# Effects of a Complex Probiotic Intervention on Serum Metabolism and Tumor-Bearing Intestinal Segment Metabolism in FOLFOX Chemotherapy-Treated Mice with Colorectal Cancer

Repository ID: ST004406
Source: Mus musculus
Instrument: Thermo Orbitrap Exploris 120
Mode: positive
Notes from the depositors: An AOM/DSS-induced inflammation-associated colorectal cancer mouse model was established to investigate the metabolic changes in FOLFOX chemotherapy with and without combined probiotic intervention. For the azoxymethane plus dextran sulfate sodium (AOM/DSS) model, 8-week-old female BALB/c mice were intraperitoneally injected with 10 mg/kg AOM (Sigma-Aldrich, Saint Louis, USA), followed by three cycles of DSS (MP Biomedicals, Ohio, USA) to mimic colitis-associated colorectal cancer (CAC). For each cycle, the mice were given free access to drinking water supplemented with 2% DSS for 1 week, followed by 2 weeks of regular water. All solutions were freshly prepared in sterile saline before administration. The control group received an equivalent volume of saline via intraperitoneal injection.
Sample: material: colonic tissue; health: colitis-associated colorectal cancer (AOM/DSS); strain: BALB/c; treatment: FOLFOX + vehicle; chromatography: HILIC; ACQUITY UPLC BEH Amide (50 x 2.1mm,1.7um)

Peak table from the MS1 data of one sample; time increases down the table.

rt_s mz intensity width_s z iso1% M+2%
222 274.188 9.4e5 4 - - -
222 414.186 8.8e5 3 - - -
222 347.110 7.7e5 3 - - -
222 283.111 7.5e5 3 - - -
222 369.092 4.8e5 3 - - -
222 302.072 3.9e5 3 - - -
222 147.168 2.9e5 18 - - -
222 298.187 2.4e5 29 - - -
222 206.152 2.3e5 37 - - -
222 338.182 2.2e5 5 - - -
222 899.976 1.8e5 3 2 94 -
223 264.040 1.9e6 3 - - -
223 286.151 9.5e5 3 - - -
223 220.019 9.4e5 3 - - -
223 236.040 6.9e5 3 - - -
223 266.076 5.7e5 4 - - -
223 115.086 5.2e5 7 - - -
223 282.050 3.9e5 3 - - -
223 440.060 3.2e5 4 - - -
223 360.124 3.0e5 4 - - -
223 181.058 2.7e5 3 - - -
224 225.207 1.3e6 52 - - -
224 389.102 4.8e5 5 - - -
224 449.127 4.3e5 3 - - -
224 416.225 4.2e5 2 - - -
224 177.100 3.7e5 4 - - -
224 281.106 3.2e5 8 - - -
224 302.146 3.1e5 4 - - -
224 70.065 3.1e5 10 - - -
224 395.116 2.7e5 5 - - -
224 411.084 2.2e5 5 - - -
224 199.082 1.7e5 5 - - -
224 429.062 1.3e6 3 - - -
224 195.003 7.9e5 3 - - -
224 276.001 7.4e5 3 - - -
224 254.019 6.5e5 3 - - -
224 172.083 5.6e5 3 - - -
224 113.071 4.6e5 5 - - -
224 175.109 4.3e5 4 - - -
224 332.171 4.3e5 3 - - -
224 626.093 3.2e5 3 - - -
224 147.068 3.0e5 4 - - -
224 147.084 2.5e5 5 - - -
224 435.123 2.1e5 3 - - -
224 217.155 1.7e5 3 - - -
225 367.073 2.6e6 4 1 7 -
225 361.059 2.3e6 4 1 11 -
225 107.065 1.8e6 3 - - -
225 169.058 1.0e6 4 - - -
225 149.058 8.1e5 3 - - -
225 153.077 7.8e5 3 - - -
225 207.998 7.7e5 5 - - -
225 373.087 7.0e5 4 - - -
225 435.076 6.7e5 3 - - -
225 147.113 6.6e5 10 - - -
225 375.199 6.4e5 3 - - -
225 185.032 6.3e5 3 - - -
225 336.706 5.2e5 5 2 34 -
225 365.105 4.5e5 4 - - -
225 558.091 4.5e5 4 - - -
225 451.045 3.8e5 3 - - -
225 395.069 3.6e5 4 - - -
225 323.097 3.3e5 3 - - -
225 317.083 3.2e5 3 - - -
225 133.097 3.1e5 8 - - -
225 598.097 3.1e5 3 - - -
225 552.077 3.1e5 4 - - -
225 345.078 2.9e5 4 - - -
225 564.105 2.8e5 3 - - -
225 620.080 2.7e5 3 - - -
225 318.167 2.6e5 3 - - -
225 339.076 2.4e5 3 - - -
225 284.135 2.4e5 5 - - -
225 381.079 2.3e5 3 - - -
225 339.064 2.2e5 3 - - -
225 345.090 2.1e5 3 - - -
225 131.034 1.9e5 3 - - -
225 333.061 1.8e5 3 - - -
225 211.144 1.8e5 5 - - -
225 586.087 1.8e5 3 - - -
225 145.134 1.7e5 33 - - -
226 389.055 1.4e6 4 - - -
226 383.041 1.2e6 4 1 12 -
226 302.207 7.9e5 4 - - -
226 578.304 6.2e5 3 - - -
226 151.625 5.2e5 28 - - -
226 377.034 4.3e5 4 - - -
226 401.215 3.8e5 3 - - -
226 399.016 3.7e5 5 - - -
226 549.281 3.2e5 3 - - -
226 580.074 2.8e5 4 - - -
226 270.119 2.8e5 6 - - -
226 288.144 2.7e5 4 - - -
226 574.061 2.7e5 4 - - -
226 158.092 2.4e5 30 - - -
226 147.082 2.2e5 7 - - -
226 147.069 2.1e5 8 - - -
226 317.997 2.0e5 5 - - -
226 185.092 1.8e5 3 - - -
226 290.135 2.4e6 4 1 12 -
